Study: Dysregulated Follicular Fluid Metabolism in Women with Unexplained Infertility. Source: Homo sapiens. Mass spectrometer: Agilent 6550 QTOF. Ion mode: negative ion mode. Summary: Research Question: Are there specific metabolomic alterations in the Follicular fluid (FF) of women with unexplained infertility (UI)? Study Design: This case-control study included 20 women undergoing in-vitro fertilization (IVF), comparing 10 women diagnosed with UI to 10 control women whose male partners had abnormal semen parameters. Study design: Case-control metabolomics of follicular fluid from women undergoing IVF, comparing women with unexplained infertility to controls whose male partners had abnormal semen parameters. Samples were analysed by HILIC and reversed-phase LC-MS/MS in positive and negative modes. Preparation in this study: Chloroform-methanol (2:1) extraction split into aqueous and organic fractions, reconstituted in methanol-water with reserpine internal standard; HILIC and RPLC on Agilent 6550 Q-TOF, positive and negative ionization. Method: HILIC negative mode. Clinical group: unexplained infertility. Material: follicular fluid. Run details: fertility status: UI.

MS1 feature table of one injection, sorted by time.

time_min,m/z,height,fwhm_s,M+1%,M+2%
20.45,759.000,1.2e3,42,-,-
20.45,769.007,1.2e3,88,-,-
20.45,624.997,1.1e3,19,-,-
20.45,193.051,8.1e2,92,-,-
20.45,822.015,7.7e2,13,-,-
20.45,768.006,6.8e2,15,-,-
20.53,406.974,1.7e3,14,-,-
20.53,793.010,1.3e3,158,-,-
20.53,791.005,1.2e3,66,-,-
20.53,694.998,1.2e3,41,-,-
20.53,849.012,1.2e3,62,-,-
20.53,582.994,9.5e2,25,-,-
20.53,987.026,9.5e2,32,-,-
20.53,910.023,8.2e2,20,-,-
20.55,546.993,1.5e3,61,-,-
20.55,614.984,1.5e3,23,-,-
20.55,731.009,1.3e3,84,-,-
20.55,514.988,1.3e3,49,-,-
20.55,622.998,1.3e3,86,-,-
20.55,520.986,1.2e3,34,-,-
20.55,657.000,1.2e3,108,-,-
20.55,560.997,1.2e3,141,-,-
20.55,687.005,1.2e3,139,-,-
20.55,733.010,1.2e3,77,-,-
20.55,749.007,1.2e3,179,-,-
20.55,947.019,1.2e3,32,67,-
20.55,512.994,1.2e3,76,-,-
20.55,697.002,1.2e3,112,-,-
20.55,685.008,1.1e3,268,-,-
20.55,580.992,1.1e3,30,-,-
20.55,444.987,1.0e3,7,-,-
20.55,522.987,1.0e3,24,-,-
20.55,542.993,1.0e3,46,-,-
20.55,747.001,1.0e3,35,-,-
20.55,538.992,9.9e2,28,-,-
20.55,776.013,8.0e2,17,-,-
20.55,844.018,7.8e2,12,-,-
20.57,452.992,1.8e3,42,-,-
20.57,640.998,1.7e3,51,-,-
20.57,422.985,1.5e3,27,-,-
20.57,566.997,1.5e3,62,-,-
20.57,722.999,1.5e3,33,-,-
20.57,438.981,1.4e3,34,-,-
20.57,785.010,1.4e3,109,-,-
20.57,767.011,1.4e3,40,-,-
20.57,617.000,1.4e3,64,-,-
20.57,564.990,1.4e3,60,-,-
20.57,557.000,1.4e3,52,-,-
20.57,705.003,1.3e3,131,-,-
20.57,719.006,1.3e3,58,-,-
20.57,602.997,1.3e3,36,-,-
20.57,652.997,1.3e3,17,-,-
20.57,667.000,1.3e3,26,-,-
20.57,612.992,1.2e3,19,-,-
20.57,735.007,1.2e3,82,-,-
20.57,558.998,1.2e3,35,-,-
20.57,658.999,1.2e3,66,-,-
20.57,621.005,1.2e3,127,-,-
20.57,717.006,1.2e3,137,-,-
20.57,707.011,1.2e3,135,-,-
20.57,448.988,1.2e3,34,-,-
20.57,504.991,1.1e3,49,-,-
20.57,815.009,1.1e3,31,-,-
20.57,486.993,1.1e3,20,-,-
20.57,626.998,1.1e3,60,-,-
20.57,729.007,1.1e3,19,-,-
20.57,761.010,1.1e3,137,-,-
20.57,927.011,1.1e3,14,-,-
20.57,536.996,1.0e3,43,-,-
20.57,130.993,9.1e2,79,-,-
20.60,368.977,2.2e3,31,-,-
20.60,502.990,1.9e3,42,-,-
20.60,470.985,1.9e3,48,-,-
20.60,482.986,1.8e3,47,-,-
20.60,432.987,1.7e3,31,-,-
20.60,528.997,1.7e3,51,-,-
20.60,484.995,1.6e3,46,-,-
20.60,596.993,1.4e3,49,-,-
20.60,675.004,1.4e3,57,-,-
20.60,526.994,1.4e3,61,-,-
20.60,578.996,1.4e3,46,-,-
20.60,368.242,1.3e3,226,-,-
20.60,544.994,1.3e3,35,-,-
20.60,763.010,1.3e3,75,-,-
20.60,500.980,1.3e3,19,-,-
20.60,625.004,1.3e3,38,-,-
20.60,721.003,1.3e3,81,-,-
20.60,532.985,1.2e3,23,-,-
20.60,576.994,1.2e3,26,-,-
20.60,673.002,1.2e3,103,-,-
20.60,811.007,1.2e3,61,-,-
20.60,598.996,1.2e3,27,-,-
20.60,683.003,1.2e3,51,-,-
20.60,803.011,1.2e3,71,-,-
20.60,805.012,1.2e3,128,-,-
20.60,745.011,1.2e3,67,-,-
20.60,510.992,1.1e3,26,-,-
20.60,636.995,1.1e3,23,-,-
20.60,727.009,1.1e3,102,-,-
20.60,508.994,1.1e3,16,-,-
